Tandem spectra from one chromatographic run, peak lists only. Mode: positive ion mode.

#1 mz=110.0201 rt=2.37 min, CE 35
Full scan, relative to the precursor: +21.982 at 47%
89.626;100.0
98.501;33.8

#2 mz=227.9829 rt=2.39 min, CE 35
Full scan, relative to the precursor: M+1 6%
186.938;100.0

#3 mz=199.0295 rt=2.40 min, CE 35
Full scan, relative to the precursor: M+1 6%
100.096;8.3
153.119;4.3
157.953;100.0
181.174;4.7

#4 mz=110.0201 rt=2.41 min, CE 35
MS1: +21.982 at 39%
66.052;56.0
81.927;44.6
99.113;18.2
104.904;100.0
106.060;10.5

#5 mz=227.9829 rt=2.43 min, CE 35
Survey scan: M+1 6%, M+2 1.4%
186.892;100.0

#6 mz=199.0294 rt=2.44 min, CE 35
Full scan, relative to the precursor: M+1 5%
100.065;9.0
153.038;6.5
158.072;100.0
181.160;7.5

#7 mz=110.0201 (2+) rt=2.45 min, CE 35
89.601;100.0
98.361;34.3

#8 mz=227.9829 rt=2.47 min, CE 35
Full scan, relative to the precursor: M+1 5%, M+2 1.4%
186.959;100.0

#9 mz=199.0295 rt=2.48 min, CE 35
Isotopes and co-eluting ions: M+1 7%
74.095;25.9
100.105;9.3
153.028;5.2
158.114;100.0
181.124;6.8

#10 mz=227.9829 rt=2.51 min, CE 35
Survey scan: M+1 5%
186.919;100.0

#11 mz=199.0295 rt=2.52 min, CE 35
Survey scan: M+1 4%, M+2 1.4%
74.106;23.7
100.139;9.2
153.086;5.3
158.031;100.0
181.070;6.1

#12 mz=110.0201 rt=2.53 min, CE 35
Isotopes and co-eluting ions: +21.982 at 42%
65.965;100.0
69.069;39.8
102.032;6.7
106.887;31.3
108.128;48.1

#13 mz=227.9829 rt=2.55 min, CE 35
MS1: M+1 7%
186.987;100.0

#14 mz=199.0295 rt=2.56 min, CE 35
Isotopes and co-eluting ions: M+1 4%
74.102;23.5
153.105;4.9
158.026;100.0
181.088;6.3

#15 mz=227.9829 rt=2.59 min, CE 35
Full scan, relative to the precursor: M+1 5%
186.972;100.0

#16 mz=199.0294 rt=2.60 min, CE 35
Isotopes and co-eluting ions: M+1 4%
74.073;27.1
100.120;10.0
153.128;5.5
158.076;100.0
181.020;6.3

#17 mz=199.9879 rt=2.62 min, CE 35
158.088;16.6
159.064;100.0

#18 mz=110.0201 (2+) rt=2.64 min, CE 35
89.627;100.0
98.456;26.0

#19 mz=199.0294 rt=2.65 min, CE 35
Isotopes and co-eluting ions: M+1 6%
74.066;28.6
153.093;4.6
158.006;100.0
181.071;5.5

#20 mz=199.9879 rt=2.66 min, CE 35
158.068;21.9
158.973;100.0
159.997;8.9

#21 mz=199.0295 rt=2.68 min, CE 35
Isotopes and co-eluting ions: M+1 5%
100.102;13.1
153.094;5.8
158.012;100.0
181.142;9.9

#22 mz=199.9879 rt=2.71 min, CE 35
158.020;24.6
158.962;100.0
159.944;6.2

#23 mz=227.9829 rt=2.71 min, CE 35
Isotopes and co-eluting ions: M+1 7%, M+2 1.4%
187.031;100.0

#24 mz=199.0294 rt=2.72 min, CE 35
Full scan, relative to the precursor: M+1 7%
100.102;10.9
153.112;6.2
158.011;100.0
181.171;8.3

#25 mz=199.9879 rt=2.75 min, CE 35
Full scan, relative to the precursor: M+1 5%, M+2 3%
158.165;31.1
158.994;100.0
159.947;8.3

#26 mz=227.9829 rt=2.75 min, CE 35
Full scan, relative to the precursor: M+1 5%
187.030;100.0

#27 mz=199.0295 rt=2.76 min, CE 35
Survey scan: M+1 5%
74.073;26.0
100.080;10.9
153.039;5.6
158.008;100.0
181.151;7.0

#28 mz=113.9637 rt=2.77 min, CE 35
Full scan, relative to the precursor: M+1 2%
68.999;5.6
73.028;100.0
96.068;18.7
96.955;63.8
102.981;7.4
105.074;13.9

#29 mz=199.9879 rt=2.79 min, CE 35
155.023;4.4
157.999;23.4
159.020;100.0
160.062;5.8

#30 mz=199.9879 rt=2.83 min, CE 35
158.164;31.2
158.990;100.0
160.003;6.7

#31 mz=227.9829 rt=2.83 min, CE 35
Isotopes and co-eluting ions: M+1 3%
186.960;100.0

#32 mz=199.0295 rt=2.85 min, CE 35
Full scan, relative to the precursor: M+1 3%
153.170;4.4
157.959;100.0
181.089;7.5

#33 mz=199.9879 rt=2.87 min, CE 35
158.077;22.7
158.963;100.0
160.007;6.9

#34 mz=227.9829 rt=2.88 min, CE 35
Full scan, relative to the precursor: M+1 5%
186.947;100.0

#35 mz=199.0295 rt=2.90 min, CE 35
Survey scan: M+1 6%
74.073;29.0
100.120;11.3
153.102;6.5
157.973;100.0
181.053;8.9

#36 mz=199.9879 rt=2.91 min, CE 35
155.124;4.9
158.163;30.3
159.004;100.0
159.954;7.2

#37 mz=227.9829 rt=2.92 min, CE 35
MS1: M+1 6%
186.963;100.0

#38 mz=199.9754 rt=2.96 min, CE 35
158.010;23.0
159.003;100.0
159.981;9.2

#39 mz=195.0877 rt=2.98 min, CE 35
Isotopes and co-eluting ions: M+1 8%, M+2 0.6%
138.140;23.0
151.944;4.5
154.986;100.0
172.931;4.9
178.031;14.4

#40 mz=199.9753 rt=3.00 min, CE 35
158.114;28.3
159.009;100.0
160.004;7.7

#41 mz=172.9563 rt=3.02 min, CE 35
127.039;5.1
131.932;100.0

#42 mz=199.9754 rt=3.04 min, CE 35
158.123;30.2
159.011;100.0
159.966;7.8

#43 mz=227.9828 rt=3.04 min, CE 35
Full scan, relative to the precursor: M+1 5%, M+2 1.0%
186.944;100.0

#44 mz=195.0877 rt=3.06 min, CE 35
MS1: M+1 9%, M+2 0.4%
138.115;20.6
139.110;67.6
152.042;5.4
155.059;100.0
173.026;5.1
178.131;12.0

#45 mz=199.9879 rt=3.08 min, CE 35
154.976;4.9
158.050;22.5
158.970;100.0
160.071;9.8

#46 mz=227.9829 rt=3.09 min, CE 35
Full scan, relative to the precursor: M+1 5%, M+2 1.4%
186.998;100.0

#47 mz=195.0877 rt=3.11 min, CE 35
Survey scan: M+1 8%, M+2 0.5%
138.115;24.1
139.086;69.0
151.896;6.3
155.014;100.0
172.960;4.4
178.007;12.9

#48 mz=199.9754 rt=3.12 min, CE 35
158.040;25.8
159.022;100.0
159.958;9.6

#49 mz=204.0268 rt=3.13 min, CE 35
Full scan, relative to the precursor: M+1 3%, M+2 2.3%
163.032;100.0
181.047;25.8

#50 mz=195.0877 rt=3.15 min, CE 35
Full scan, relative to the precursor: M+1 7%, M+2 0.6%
138.113;26.0
139.106;69.5
154.984;100.0
178.112;12.3

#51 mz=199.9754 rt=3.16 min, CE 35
158.155;31.7
158.981;100.0
159.967;7.8

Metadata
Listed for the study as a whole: Physcomitrium patens, blank sample
Acquired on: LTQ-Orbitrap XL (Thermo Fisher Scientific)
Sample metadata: treatment: 18O treatment; tissue: gametophore; strain: Gransden; organism: Physcomitrium patens
Dataset: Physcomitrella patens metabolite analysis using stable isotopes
